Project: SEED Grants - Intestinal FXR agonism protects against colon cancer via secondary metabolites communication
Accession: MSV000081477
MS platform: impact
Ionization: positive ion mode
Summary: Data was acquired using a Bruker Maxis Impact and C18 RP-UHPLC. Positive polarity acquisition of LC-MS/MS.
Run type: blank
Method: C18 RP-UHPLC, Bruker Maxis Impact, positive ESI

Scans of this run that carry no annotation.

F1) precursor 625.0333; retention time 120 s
BEGIN PEAKS
477.9897 5.7%
540.0073 14.4%
541.0101 4.3%
558.0164 4.6%
622.0288 100.0%
623.0322 38.4%
END PEAKS

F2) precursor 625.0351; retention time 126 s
BEGIN PEAKS
477.9907 5.6%
540.0056 13.2%
558.0164 5.3%
622.0287 100.0%
623.0325 35.9%
END PEAKS

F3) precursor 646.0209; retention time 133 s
BEGIN PEAKS
296.9296 4.7%
353.0416 4.4%
404.1396 4.7%
498.8878 5.2%
644.0113 100.0%
END PEAKS

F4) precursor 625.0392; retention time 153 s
BEGIN PEAKS
477.9883 6.2%
540.0057 14.4%
541.0088 4.4%
558.0186 4.2%
622.0286 100.0%
623.0321 38.6%
END PEAKS

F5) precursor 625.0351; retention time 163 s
BEGIN PEAKS
475.9927 4.1%
477.9891 5.0%
540.0062 12.2%
622.0293 100.0%
623.0327 31.5%
END PEAKS

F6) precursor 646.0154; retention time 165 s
BEGIN PEAKS
121.0662 6.5%
236.0882 5.0%
283.0143 6.2%
342.0922 7.5%
377.9916 5.0%
400.3920 5.5%
400.9383 4.8%
402.9885 5.5%
411.9235 5.4%
599.1096 5.0%
601.2299 8.0%
622.0352 5.3%
644.0125 100.0%
END PEAKS

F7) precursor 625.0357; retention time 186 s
BEGIN PEAKS
475.9958 4.0%
477.9896 5.1%
540.0067 14.0%
558.0162 4.9%
622.0284 100.0%
623.0316 34.1%
END PEAKS

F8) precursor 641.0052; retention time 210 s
BEGIN PEAKS
175.0367 62.1%
176.0614 41.7%
197.1566 41.3%
329.9574 56.1%
349.2017 42.8%
437.9950 37.1%
461.0629 38.6%
489.8538 37.1%
505.1828 38.3%
558.0176 37.5%
582.0063 35.2%
602.0216 100.0%
619.9340 36.7%
622.0280 53.4%
END PEAKS

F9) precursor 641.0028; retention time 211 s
BEGIN PEAKS
197.0352 30.0%
211.1103 27.0%
264.9044 26.7%
293.1780 28.2%
368.9588 28.8%
385.0399 27.6%
388.9851 27.0%
394.8604 27.3%
439.1888 27.0%
469.5313 26.4%
471.8544 28.5%
540.0063 27.3%
581.9941 39.5%
602.0261 100.0%
END PEAKS

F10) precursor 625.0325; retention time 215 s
BEGIN PEAKS
477.9885 5.9%
540.0062 14.3%
558.0177 4.4%
622.0291 100.0%
623.0323 35.3%
END PEAKS

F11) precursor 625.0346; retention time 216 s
BEGIN PEAKS
477.9890 6.9%
540.0056 15.9%
622.0284 100.0%
623.0309 36.2%
END PEAKS

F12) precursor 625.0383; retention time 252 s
BEGIN PEAKS
393.9711 4.1%
475.9954 4.7%
477.9899 5.5%
540.0061 14.4%
558.0155 4.8%
622.0294 100.0%
623.0322 37.7%
END PEAKS

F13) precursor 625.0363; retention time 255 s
BEGIN PEAKS
393.9715 4.5%
477.9894 6.1%
540.0076 12.2%
558.0191 4.3%
622.0286 100.0%
623.0321 35.7%
END PEAKS

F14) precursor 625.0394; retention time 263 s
BEGIN PEAKS
477.9886 4.8%
540.0046 12.6%
558.0164 4.9%
622.0291 100.0%
623.0320 36.6%
END PEAKS

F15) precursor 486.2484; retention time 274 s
BEGIN PEAKS
129.1075 5.4%
168.0098 4.9%
196.1176 18.4%
197.1183 100.0%
198.1219 15.4%
201.0438 4.7%
224.9382 4.8%
315.9062 6.8%
357.1512 4.5%
368.9782 4.6%
383.1179 4.5%
393.1159 5.0%
414.0062 5.4%
467.0323 5.1%
END PEAKS

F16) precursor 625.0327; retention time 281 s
BEGIN PEAKS
393.9715 4.1%
477.9908 4.5%
540.0049 13.3%
558.0160 4.5%
622.0284 100.0%
623.0306 36.9%
END PEAKS

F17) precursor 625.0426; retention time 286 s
BEGIN PEAKS
393.9698 4.4%
475.9932 4.2%
477.9890 5.8%
540.0065 15.1%
558.0173 5.5%
622.0286 100.0%
623.0312 38.9%
END PEAKS

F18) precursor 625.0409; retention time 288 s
BEGIN PEAKS
477.9907 5.9%
540.0070 14.1%
558.0165 4.1%
622.0278 100.0%
623.0306 34.4%
END PEAKS

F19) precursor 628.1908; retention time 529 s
BEGIN PEAKS
207.0334 13.7%
223.0607 19.3%
225.0437 23.6%
267.0013 17.3%
281.0522 18.5%
285.0097 34.1%
299.0614 44.0%
305.0213 14.9%
355.0687 100.0%
356.0706 25.0%
357.0714 24.1%
359.0322 18.4%
360.0258 13.1%
371.0955 14.1%
END PEAKS

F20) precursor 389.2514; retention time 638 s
BEGIN PEAKS
80.9514 7.1%
80.9708 6.3%
184.8881 5.0%
199.0623 5.2%
244.1380 5.5%
285.9512 5.6%
329.2144 7.0%
333.1422 5.2%
334.1810 4.6%
336.1338 5.6%
341.2089 5.6%
387.2333 20.5%
387.2697 17.7%
389.2488 100.0%
END PEAKS

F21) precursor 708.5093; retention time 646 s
BEGIN PEAKS
383.1482 5.7%
439.2046 24.3%
495.2657 100.0%
496.2635 18.6%
497.2754 7.3%
551.3285 90.9%
552.3300 27.5%
553.3376 10.9%
607.3901 82.3%
607.4886 5.1%
608.3919 38.0%
663.4542 74.7%
664.4547 23.9%
665.4582 7.0%
END PEAKS

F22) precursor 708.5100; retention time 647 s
BEGIN PEAKS
176.0670 5.6%
439.2015 24.3%
440.2044 6.0%
495.2649 100.0%
496.2716 30.0%
497.2651 10.7%
551.3263 98.4%
552.3304 36.3%
553.3411 12.9%
607.3897 63.7%
608.3868 34.4%
609.3907 8.4%
663.4529 60.6%
664.4517 26.0%
END PEAKS

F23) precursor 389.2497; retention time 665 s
BEGIN PEAKS
104.9808 5.4%
176.0660 4.9%
207.9150 5.3%
218.9252 5.9%
319.2919 4.9%
387.2299 19.8%
387.2766 19.6%
389.2506 100.0%
END PEAKS

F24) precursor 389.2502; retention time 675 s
BEGIN PEAKS
161.9929 4.9%
186.0308 6.5%
192.0385 4.6%
261.0675 5.1%
301.0934 4.9%
323.0657 4.9%
387.2352 21.9%
387.2758 16.9%
389.2507 100.0%
END PEAKS

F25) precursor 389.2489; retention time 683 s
BEGIN PEAKS
162.0495 7.1%
173.0912 5.7%
224.0982 6.9%
296.3356 7.3%
387.1891 5.7%
387.2311 17.5%
387.2710 17.2%
387.3673 5.5%
389.2495 100.0%
END PEAKS

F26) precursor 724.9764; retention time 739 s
BEGIN PEAKS
582.0142 8.3%
602.0287 6.5%
637.9471 5.3%
663.9505 4.7%
681.9567 12.7%
683.9526 23.3%
684.9589 4.8%
685.9435 10.1%
701.9606 100.0%
702.9615 17.3%
703.9594 48.7%
704.9565 5.4%
711.9530 11.9%
713.9603 5.0%
END PEAKS

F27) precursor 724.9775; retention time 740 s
BEGIN PEAKS
582.0201 9.9%
602.0199 5.6%
663.9482 4.5%
681.9638 8.1%
683.9514 17.7%
685.9508 5.9%
701.9621 100.0%
702.9629 15.1%
703.9647 41.7%
704.9632 7.0%
711.9577 12.6%
713.9600 5.3%
END PEAKS

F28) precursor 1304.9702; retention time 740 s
BEGIN PEAKS
683.9509 20.9%
685.9510 4.7%
701.9597 100.0%
702.9636 17.3%
703.9585 43.5%
704.9624 6.7%
711.9589 12.0%
713.9578 6.1%
1304.9745 17.3%
END PEAKS

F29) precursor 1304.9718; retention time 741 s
BEGIN PEAKS
683.9519 17.0%
685.9462 7.0%
701.9626 100.0%
702.9620 15.9%
703.9604 42.4%
704.9668 5.2%
711.9540 9.2%
1304.9735 12.6%
END PEAKS
